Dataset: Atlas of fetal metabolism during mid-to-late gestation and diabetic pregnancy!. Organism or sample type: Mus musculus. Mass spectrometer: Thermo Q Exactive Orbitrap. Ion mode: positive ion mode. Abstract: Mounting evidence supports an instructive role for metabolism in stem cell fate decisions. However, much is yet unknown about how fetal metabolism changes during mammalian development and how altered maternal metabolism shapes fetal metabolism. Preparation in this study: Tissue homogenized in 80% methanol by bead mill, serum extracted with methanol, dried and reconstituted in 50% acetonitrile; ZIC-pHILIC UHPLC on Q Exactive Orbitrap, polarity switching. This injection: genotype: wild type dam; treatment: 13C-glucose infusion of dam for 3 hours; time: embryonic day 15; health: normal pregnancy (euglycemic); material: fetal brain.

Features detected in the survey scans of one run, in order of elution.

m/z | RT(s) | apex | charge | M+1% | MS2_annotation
590.3588 | 82 | 2.3e6 | 1 | 38 |
509.2776 | 82 | 3.5e5 | - | - |
504.3224 | 85 | 7.5e7 | 1 | 31 |
487.2953 | 85 | 2.0e6 | 1 | 34 |
532.3536 | 85 | 9.8e5 | 1 | 36 |
836.5415 | 85 | 8.6e5 | 1 | 48 |
518.3379 | 85 | 6.9e5 | 1 | 33 |
973.5842 | 85 | 4.9e5 | - | - |
990.6111 | 85 | 4.8e5 | 1 | 67 |
904.5875 | 85 | 4.7e5 | 1 | 45 |
884.5407 | 85 | 3.6e5 | - | - |
504.0284 | 85 | 3.2e5 | - | - |
812.5415 | 85 | 2.9e5 | - | - |
902.5747 | 85 | 2.8e5 | 1 | 65 |
672.3408 | 85 | 2.6e5 | - | - |
654.3302 | 88 | 3.8e6 | 1 | 45 |
638.3350 | 88 | 9.4e5 | 1 | 40 |
764.5192 | 88 | 7.0e5 | 1 | 51 |
748.5241 | 88 | 5.6e5 | 1 | 43 |
680.4784 | 88 | 4.6e5 | 1 | 49 |
790.5346 | 88 | 3.7e5 | 1 | 52 |
84.3958 | 88 | 3.4e5 | - | - |
441.7866 | 88 | 3.2e5 | 2 | 45 |
389.2527 | 88 | 3.1e5 | - | - |
89.6178 | 88 | 3.0e5 | - | - |
792.5500 | 88 | 2.9e5 | 1 | 52 |
801.5501 | 88 | 2.9e5 | - | - |
637.3029 | 88 | 2.8e5 | - | - |
740.5205 | 88 | 2.7e5 | - | - |
750.5381 | 88 | 2.5e5 | - | - |
854.5671 | 88 | 2.5e5 | 1 | 44 |
557.5025 | 88 | 2.4e5 | - | - |
72.7028 | 88 | 2.3e5 | - | - |
774.5399 | 88 | 2.2e5 | 1 | 55 |
732.5514 | 91 | 4.0e7 | 1 | 46 |
760.5824 | 91 | 2.4e7 | 1 | 47 | PC 34:1, C42H82NO8P [M+H]+
758.5670 | 91 | 1.4e7 | 1 | 47 |
782.5669 | 91 | 1.2e7 | 1 | 54 |
730.5359 | 91 | 9.9e6 | 1 | 46 |
704.5203 | 91 | 8.1e6 | 1 | 42 | PC 30:1, C38H74NO8P [M+H]+
706.5358 | 91 | 7.3e6 | 1 | 41 |
808.5820 | 91 | 5.9e6 | 1 | 49 |
806.5667 | 91 | 5.7e6 | 1 | 56 | PC 38:6, C46H80NO8P [M+H]+
786.5985 | 91 | 4.2e6 | 1 | 47 | PC 36:2, C44H84NO8P [M+H]+
502.3149 | 91 | 4.1e6 | 1 | 32 |
768.5669 | 91 | 4.0e6 | 1 | 53 |
780.5513 | 91 | 3.5e6 | 1 | 51 |
810.5976 | 91 | 3.4e6 | 1 | 53 | PC 38:4, C46H84NO8P [M+H]+
756.5512 | 91 | 2.8e6 | 1 | 42 |
81.3940 | 91 | 2.3e6 | - | - |
832.5824 | 91 | 1.7e6 | 1 | 58 |
804.5514 | 91 | 1.6e6 | 1 | 54 |
678.5047 | 91 | 1.6e6 | 1 | 44 |
728.5202 | 91 | 1.6e6 | 1 | 40 |
754.5356 | 91 | 1.4e6 | 1 | 54 |
84.5086 | 91 | 1.4e6 | - | - |
834.5972 | 91 | 1.2e6 | 1 | 55 |
81.5055 | 91 | 1.0e6 | - | - |
282.4061 | 91 | 8.3e5 | 1 | 19 |
84.2846 | 91 | 8.2e5 | - | - |
338.3406 | 91 | 7.4e5 | 1 | 23 |
778.5356 | 91 | 7.2e5 | 1 | 51 |
384.7708 | 91 | 6.6e5 | 2 | 31 |
86.9512 | 91 | 6.6e5 | - | - |
84.6201 | 91 | 6.4e5 | - | - |
300.1979 | 91 | 6.1e5 | 2 | 47 |
81.1701 | 91 | 5.3e5 | - | - |
485.2879 | 91 | 5.0e5 | 1 | 47 |
78.2794 | 91 | 4.7e5 | - | - |
830.5675 | 91 | 4.6e5 | 1 | 49 |
394.3516 | 91 | 4.5e5 | - | - |
718.5367 | 91 | 3.7e5 | 1 | 42 |
918.5741 | 91 | 3.6e5 | 1 | 65 |
293.1900 | 91 | 3.4e5 | 2 | 37 |
87.0627 | 91 | 3.3e5 | - | - |
794.6027 | 91 | 3.3e5 | 1 | 56 |
746.5672 | 91 | 3.3e5 | 1 | 52 |
452.3936 | 91 | 3.0e5 | - | - |
89.8418 | 91 | 2.8e5 | - | - |
726.5044 | 91 | 2.8e5 | - | - |
376.3411 | 91 | 2.8e5 | - | - |
351.2422 | 91 | 2.7e5 | - | - |
744.5879 | 91 | 2.6e5 | - | - |
256.8497 | 91 | 2.4e5 | - | - |
716.5200 | 91 | 2.3e5 | - | - |
701.5572 | 91 | 2.3e5 | - | - |
468.1898 | 93 | 2.6e6 | 1 | 24 |
451.1631 | 93 | 1.3e6 | 1 | 22 |
282.2944 | 93 | 1.2e6 | 1 | 21 |
310.3093 | 93 | 1.0e6 | 1 | 20 |
702.5050 | 93 | 7.2e5 | 1 | 52 |
282.2913 | 93 | 6.0e5 | - | - |
188.1277 | 93 | 5.3e5 | - | - |
466.1739 | 93 | 5.2e5 | - | - |
766.5537 | 93 | 4.5e5 | 1 | 67 |
438.3775 | 93 | 4.0e5 | - | - |
718.5718 | 93 | 3.9e5 | 1 | 52 |
304.2474 | 93 | 3.7e5 | - | - |
325.3202 | 93 | 3.5e5 | - | - |
738.5722 | 93 | 3.4e5 | 1 | 60 |
452.3205 | 93 | 3.3e5 | - | - |
282.2147 | 93 | 3.2e5 | - | - |
593.5960 | 93 | 3.1e5 | 1 | 50 |
419.3142 | 93 | 2.9e5 | 1 | 34 |
312.3248 | 93 | 2.8e5 | - | - |
488.3569 | 93 | 2.7e5 | - | - |
280.3117 | 93 | 2.7e5 | - | - |
299.2570 | 93 | 2.7e5 | - | - |
408.3672 | 93 | 2.6e5 | - | - |
444.3306 | 93 | 2.6e5 | - | - |
482.4035 | 93 | 2.5e5 | - | - |
364.3411 | 93 | 2.3e5 | - | - |
271.2260 | 93 | 2.3e5 | - | - |
496.4194 | 93 | 2.3e5 | - | - |
282.2781 | 96 | 2.1e8 | 1 | 20 |
563.5494 | 96 | 5.6e7 | 1 | 41 |
561.5338 | 96 | 1.2e7 | 1 | 42 |
299.3047 | 96 | 1.2e7 | 1 | 19 | C18H39N2O+
284.2938 | 96 | 8.1e6 | 1 | 19 |
565.5636 | 96 | 5.9e6 | 1 | 42 |
404.2185 | 96 | 2.8e6 | 1 | 23 |
263.2362 | 96 | 1.7e6 | 1 | 21 |
559.5183 | 96 | 1.2e6 | 1 | 41 |
265.2517 | 96 | 1.0e6 | 1 | 27 |
170.1171 | 96 | 9.5e5 | - | - |
347.2892 | 96 | 7.4e5 | - | - |
591.5803 | 96 | 5.7e5 | 1 | 45 |
668.4634 | 96 | 5.0e5 | 1 | 37 |
280.1389 | 96 | 4.7e5 | - | - |
619.6120 | 96 | 4.1e5 | 1 | 46 |
746.6026 | 96 | 4.1e5 | 1 | 47 |
70.5688 | 96 | 3.5e5 | - | - |
247.2414 | 96 | 3.5e5 | - | - |
279.1586 | 96 | 3.5e5 | - | - |
153.0906 | 96 | 3.4e5 | - | - |
563.1973 | 96 | 3.4e5 | - | - |
350.3255 | 96 | 3.1e5 | - | - |
199.1688 | 96 | 3.1e5 | - | - |
246.1515 | 96 | 3.0e5 | - | - |
611.5339 | 96 | 3.0e5 | 1 | 57 |
342.3104 | 96 | 2.9e5 | - | - |
400.3047 | 96 | 2.8e5 | - | - |
245.2257 | 96 | 2.7e5 | - | - |
323.3049 | 96 | 2.5e5 | - | - |
280.2628 | 99 | 5.1e7 | 1 | 20 |
256.2627 | 99 | 1.4e7 | 1 | 16 |
537.5339 | 99 | 1.1e7 | 1 | 36 | C34H69N2O2+
404.2056 | 99 | 8.1e6 | 1 | 25 | C22H30NO6+
297.2891 | 99 | 6.6e6 | 1 | 18 |
387.1919 | 99 | 2.4e6 | 1 | 21 |
387.1789 | 99 | 2.3e6 | 1 | 26 |
278.2472 | 99 | 1.9e6 | 1 | 18 |
298.2732 | 99 | 1.8e6 | 1 | 21 |
282.1492 | 99 | 1.4e6 | - | - |
228.2316 | 99 | 1.4e6 | 1 | 13 |
282.3334 | 99 | 1.3e6 | 1 | 18 |
282.2265 | 99 | 1.3e6 | 1 | 18 |
282.4004 | 99 | 1.3e6 | 1 | 19 |
243.1822 | 99 | 1.3e6 | 2 | 35 |
535.5183 | 99 | 1.2e6 | 1 | 41 |
219.1867 | 99 | 8.1e5 | - | - |
539.5485 | 99 | 6.9e5 | 1 | 28 |
282.2990 | 99 | 4.7e5 | - | - |
703.5725 | 99 | 4.6e5 | 1 | 43 |
282.3410 | 99 | 4.5e5 | - | - |
282.2527 | 99 | 3.7e5 | - | - |
510.5060 | 99 | 3.7e5 | - | - |
420.2005 | 99 | 3.6e5 | - | - |
563.5034 | 99 | 3.3e5 | - | - |
512.5219 | 99 | 3.1e5 | - | - |
301.3204 | 99 | 2.9e5 | - | - |
273.2895 | 99 | 2.5e5 | - | - |
316.2836 | 102 | 2.7e6 | 1 | 19 | C18H38NO3+
296.2574 | 102 | 1.7e6 | 1 | 20 |
314.2679 | 102 | 1.3e6 | 1 | 23 |
200.2004 | 102 | 6.9e5 | - | - |
316.3199 | 102 | 6.9e5 | 1 | 24 |
509.5026 | 102 | 6.7e5 | - | - |
191.1637 | 102 | 5.4e5 | - | - |
310.2366 | 102 | 3.5e5 | - | - |
304.2599 | 102 | 3.3e5 | - | - |
280.2116 | 102 | 3.2e5 | - | - |
482.3231 | 102 | 3.2e5 | - | - |
481.4714 | 102 | 2.8e5 | - | - |
526.2919 | 102 | 2.5e5 | - | - |
283.2279 | 102 | 2.5e5 | - | - |
403.1742 | 102 | 2.3e5 | - | - |
163.1325 | 105 | 7.3e6 | 1 | 9 |
180.1590 | 105 | 2.8e6 | 1 | 9 |
288.2887 | 105 | 2.7e6 | 1 | 17 |
524.3698 | 105 | 1.8e6 | 1 | 32 |
294.2419 | 105 | 8.9e5 | 1 | 21 |
400.3410 | 105 | 7.2e5 | 1 | 33 |
312.2522 | 105 | 7.2e5 | 1 | 22 |
511.5186 | 105 | 5.3e5 | - | - |
419.1687 | 105 | 4.8e5 | 1 | 23 |
292.2261 | 105 | 4.1e5 | 1 | 22 |
282.4093 | 105 | 3.8e5 | - | - |
328.2469 | 105 | 3.4e5 | - | - |
426.3564 | 105 | 3.3e5 | - | - |
520.3385 | 105 | 2.8e5 | - | - |
436.1953 | 105 | 2.7e5 | - | - |
544.3382 | 105 | 2.3e5 | - | - |
454.2915 | 105 | 2.3e5 | - | - |
258.2784 | 108 | 7.7e6 | 1 | 17 |
496.3383 | 108 | 6.9e6 | 1 | 27 | LPC 16:0, C24H50NO7P [M+H]+
522.3540 | 108 | 1.1e6 | 1 | 28 |
212.1640 | 108 | 6.7e5 | 1 | 14 |
227.1635 | 108 | 6.3e5 | - | - |
186.1484 | 108 | 6.1e5 | - | - |
282.2318 | 108 | 5.3e5 | - | - |
494.3226 | 108 | 5.2e5 | 1 | 23 |
330.2626 | 108 | 4.5e5 | 1 | 21 |
276.2316 | 108 | 4.0e5 | - | - |
292.2391 | 108 | 3.7e5 | - | - |
142.1223 | 108 | 3.0e5 | - | - |
372.3096 | 108 | 2.9e5 | - | - |
251.1848 | 108 | 2.8e5 | - | - |
469.1751 | 108 | 2.7e5 | - | - |
230.2473 | 111 | 1.7e7 | 1 | 14 |
172.1328 | 111 | 3.2e6 | 1 | 9 |
264.2082 | 111 | 4.2e5 | - | - |
468.3072 | 111 | 4.2e5 | - | - |
149.1169 | 111 | 3.3e5 | - | - |
155.1062 | 111 | 2.7e5 | - | - |
135.1013 | 114 | 4.9e6 | 1 | 6 |
241.1904 | 114 | 4.4e6 | 1 | 15 |
229.1905 | 114 | 1.9e6 | 1 | 12 |
190.1434 | 114 | 6.5e5 | - | - |
327.3359 | 114 | 4.3e5 | - | - |
165.1117 | 114 | 4.0e5 | - | - |
344.2265 | 114 | 3.5e5 | - | - |
182.1383 | 114 | 3.4e5 | - | - |
170.1536 | 114 | 3.1e5 | - | - |
313.3202 | 114 | 2.4e5 | - | - |
188.1642 | 114 | 2.3e5 | - | - |
152.1278 | 117 | 1.1e6 | - | - |
256.1746 | 117 | 8.7e5 | - | - |
215.1748 | 117 | 7.9e5 | - | - |
192.1314 | 117 | 7.5e5 | - | - |
192.1884 | 117 | 7.2e5 | - | - |
302.1952 | 117 | 6.6e5 | - | - |
239.1479 | 117 | 5.2e5 | - | - |
176.1277 | 117 | 3.7e5 | - | - |
192.1590 | 120 | 1.2e8 | 1 | 10 | Triisopropanolamine, C9H21NO3 [M+H]+
201.1591 | 120 | 6.7e7 | 1 | 11 |
256.1300 | 120 | 6.6e6 | 1 | 11 |
184.1329 | 120 | 5.3e6 | - | - | C10H18NO2+
174.1485 | 120 | 2.3e6 | 1 | 6 |
247.1658 | 120 | 1.5e6 | - | - |
156.1379 | 120 | 1.2e6 | - | - |
239.1384 | 120 | 9.9e5 | 1 | 12 |
202.1433 | 120 | 7.1e5 | - | - |
204.1224 | 120 | 6.3e5 | - | - | C9H18NO4+
167.1062 | 120 | 6.0e5 | - | - |
185.1168 | 120 | 5.9e5 | - | - |
174.1120 | 120 | 4.8e5 | - | - |
88.0753 | 120 | 4.0e5 | - | - |
202.1566 | 120 | 3.6e5 | - | - |
139.1113 | 120 | 2.9e5 | - | - |
242.1744 | 120 | 2.2e5 | - | - |
114.0914 | 123 | 3.1e5 | - | - | C6H12NO+
260.1848 | 123 | 2.3e5 | - | - |
104.0708 | 126 | 1.2e6 | - | - |
190.1070 | 126 | 4.1e5 | 1 | 13 | C8H16NO4+
385.3412 | 126 | 3.5e5 | 1 | 21 |
192.0685 | 129 | 4.1e5 | - | - |
198.0522 | 133 | 2.4e6 | 1 | 5 | C5H13NO5P+
181.0256 | 133 | 1.4e6 | - | - |
222.0520 | 133 | 3.2e5 | - | - |
298.0959 | 139 | 2.8e6 | 1 | 13 | 5'-methylthioadenosine, C11H15N5O3S [M+H]+
148.0423 | 145 | 6.7e5 | 1 | 6 |
123.0552 | 155 | 5.5e6 | 1 | 7 | C6H6N2O [M+H]+
202.1797 | 155 | 3.4e5 | 1 | 13 |
153.0655 | 161 | 1.3e6 | 1 | 8 | C7H8N2O2 [M+H]+
146.0267 | 165 | 2.6e6 | 1 | 6 | C5H8NO2S+
250.0927 | 165 | 3.3e5 | 1 | 13 |
234.0764 | 168 | 7.7e5 | 1 | 8 |
232.1538 | 177 | 3.3e6 | 1 | 20 | C11H22NO4+
234.1604 | 177 | 1.4e6 | 1 | 13 |
168.0652 | 177 | 3.4e5 | 1 | 9 |
220.1173 | 196 | 1.7e7 | 1 | 10 | pantothenic acid, C9H17NO5 [M+H]+
242.0993 | 196 | 1.6e6 | 1 | 9 | pantothenic acid, C9H17NO5 [M+Na]+
323.1802 | 196 | 2.9e5 | 1 | 14 |
202.1070 | 196 | 2.6e5 | 1 | 10 | C9H16NO4+
134.0268 | 200 | 9.8e5 | 1 | 4 |
268.1032 | 206 | 8.6e5 | 1 | 13 | C10H14N5O4+
258.1077 | 212 | 3.0e5 | 1 | 10 |
120.0808 | 219 | 5.3e5 | - | - |
168.0321 | 219 | 2.4e5 | - | - |
114.0550 | 219 | 2.3e5 | - | - |
136.0615 | 222 | 1.4e6 | - | - |
132.0654 | 222 | 9.9e5 | 1 | 8 | C5H10NO3+
218.1382 | 225 | 7.3e5 | - | - |
219.1415 | 228 | 2.8e5 | - | - |
114.0663 | 231 | 5.9e6 | 1 | 4 |
166.0727 | 231 | 6.3e5 | 1 | 9 |
158.1172 | 235 | 2.0e6 | 1 | 8 | C8H16NO2+
114.0552 | 235 | 2.5e5 | 1 | 7 |
166.0858 | 238 | 3.1e7 | 1 | 10 | C9H12NO2+
120.0807 | 238 | 3.5e6 | 1 | 8 | C8H10N+
377.1728 | 238 | 4.9e5 | 1 | 17 |
171.1123 | 241 | 1.5e6 | - | - | C8H15N2O2+
226.0816 | 241 | 4.0e5 | 1 | 10 |
166.1419 | 241 | 3.0e5 | 1 | 10 |
241.1539 | 244 | 4.3e5 | 1 | 13 |
298.1136 | 244 | 4.0e5 | 1 | 11 |
166.0284 | 244 | 2.8e5 | 1 | 10 |
137.0805 | 254 | 1.2e6 | 1 | 5 |
302.1238 | 254 | 7.1e5 | 1 | 15 |
154.1070 | 254 | 4.2e5 | 1 | 5 |
112.0506 | 254 | 2.5e5 | - | - |
88.0761 | 257 | 6.8e5 | 1 | 4 |
240.1084 | 257 | 5.8e5 | 1 | 11 |
137.0455 | 260 | 1.0e7 | 1 | 6 |
86.0968 | 260 | 1.1e6 | 1 | 7 |
262.1641 | 260 | 3.3e5 | 1 | 14 |
132.1173 | 260 | 2.7e5 | - | - |
132.0845 | 260 | 2.7e5 | - | - |
268.1396 | 263 | 3.4e6 | 1 | 12 |
219.0969 | 263 | 9.1e5 | 1 | 22 |
343.1885 | 263 | 4.6e5 | 1 | 16 |
228.0972 | 263 | 4.1e5 | 1 | 13 |
132.0609 | 263 | 4.0e5 | - | - |
132.1017 | 267 | 3.8e7 | 1 | 0 |
144.1016 | 267 | 4.1e6 | 1 | 8 |
133.1050 | 267 | 2.7e6 | - | - |
209.0915 | 267 | 1.5e6 | 1 | 11 | Kynurenine, C10H12N2O3 [M+H]+
222.1070 | 267 | 2.7e5 | 1 | 19 |
162.0757 | 270 | 2.5e6 | 1 | 18 | Glutamic acid gamma methyl ester, C6H11NO4 [M+H]+
204.1118 | 270 | 3.4e5 | 1 | 14 |
132.1191 | 270 | 3.2e5 | - | - |
159.0274 | 273 | 5.8e5 | 1 | 7 |
132.0620 | 273 | 3.2e5 | - | - |
132.0863 | 273 | 2.7e5 | - | - |
241.0787 | 273 | 2.3e5 | 1 | 25 |
204.1225 | 276 | 5.7e7 | 1 | 16 | C9H18NO4+
121.0719 | 276 | 4.2e6 | 1 | 7 |
204.1128 | 279 | 4.1e5 | 1 | 12 |
132.1175 | 279 | 3.4e5 | 1 | 8 |
204.1325 | 279 | 3.1e5 | 1 | 18 |
204.1305 | 279 | 2.8e5 | 1 | 20 |
133.0313 | 279 | 2.7e5 | - | - |
132.1069 | 279 | 2.6e5 | - | - |
132.1058 | 279 | 2.5e5 | - | - |
86.0968 | 282 | 1.3e6 | - | - |
204.2005 | 282 | 4.5e5 | 1 | 15 |
132.1425 | 282 | 4.2e5 | 1 | 7 |
204.0901 | 282 | 4.1e5 | 1 | 15 |
204.1532 | 282 | 3.5e5 | 1 | 18 |
132.0844 | 282 | 3.4e5 | - | - |
119.0833 | 282 | 2.5e5 | - | - |
204.0426 | 282 | 2.3e5 | 1 | 24 |
118.0714 | 286 | 8.6e5 | 1 | 5 |
118.1205 | 286 | 6.5e5 | 1 | 8 |
286.0959 | 286 | 5.3e5 | 1 | 9 |
132.0970 | 286 | 2.6e5 | - | - |
118.0862 | 289 | 8.3e7 | 1 | 0 |
189.0865 | 289 | 7.1e5 | 1 | 12 |
150.0580 | 292 | 2.3e7 | 1 | 0 | Methionine, C5H11NO2S [M+H]+
119.0895 | 292 | 4.6e6 | 1 | 2 |
133.0315 | 292 | 1.6e6 | 1 | 6 |
151.0613 | 292 | 1.4e6 | 1 | 2 |
118.0818 | 292 | 6.1e5 | - | - |
118.0897 | 292 | 5.2e5 | - | - |
118.0906 | 292 | 5.2e5 | - | - |
104.0530 | 292 | 2.8e5 | - | - |
118.0920 | 292 | 2.3e5 | - | - |
248.1485 | 295 | 1.4e6 | 1 | 18 | CAR 4:0;O, C11H21NO5 [M+H]+
118.0733 | 295 | 5.6e5 | 1 | 5 |
118.0824 | 295 | 4.9e5 | - | - |
227.0784 | 295 | 3.8e5 | 1 | 12 |
150.0782 | 295 | 2.3e5 | - | - |
118.0528 | 298 | 7.9e5 | 1 | 6 |
86.0968 | 298 | 7.3e5 | - | - |
269.0871 | 298 | 5.0e5 | 1 | 16 |
250.1552 | 298 | 4.2e5 | 1 | 14 |
188.0702 | 302 | 2.8e6 | 1 | 12 |
134.1172 | 302 | 5.0e5 | - | - |
148.0601 | 302 | 4.6e5 | 1 | 10 |
409.1856 | 302 | 4.3e5 | 1 | 25 |
361.1448 | 302 | 2.9e5 | 1 | 14 |
146.0597 | 302 | 2.5e5 | - | - |
473.1764 | 302 | 2.4e5 | 1 | 24 |
205.0967 | 305 | 7.8e6 | 1 | 12 | C11H13N2O2+
416.1836 | 305 | 3.9e5 | 1 | 20 |
405.1409 | 311 | 1.2e6 | 1 | 20 |
332.1457 | 311 | 1.1e6 | 1 | 11 |
350.1021 | 311 | 8.6e5 | 1 | 12 |
157.0604 | 311 | 3.5e5 | 1 | 6 |
138.0546 | 314 | 7.8e6 | 1 | 7 | C7H8NO2+
201.0518 | 314 | 7.5e6 | 1 | 5 |
223.0335 | 314 | 1.1e6 | 1 | 5 |
304.1146 | 314 | 7.0e5 | 1 | 9 |
423.0777 | 314 | 5.8e5 | 1 | 11 |
401.0960 | 314 | 5.4e5 | 1 | 13 |
218.0782 | 314 | 5.1e5 | 1 | 6 |
434.1206 | 314 | 3.5e5 | 1 | 15 |
315.1573 | 314 | 3.0e5 | 1 | 11 |
134.1173 | 317 | 1.9e6 | 1 | 7 |
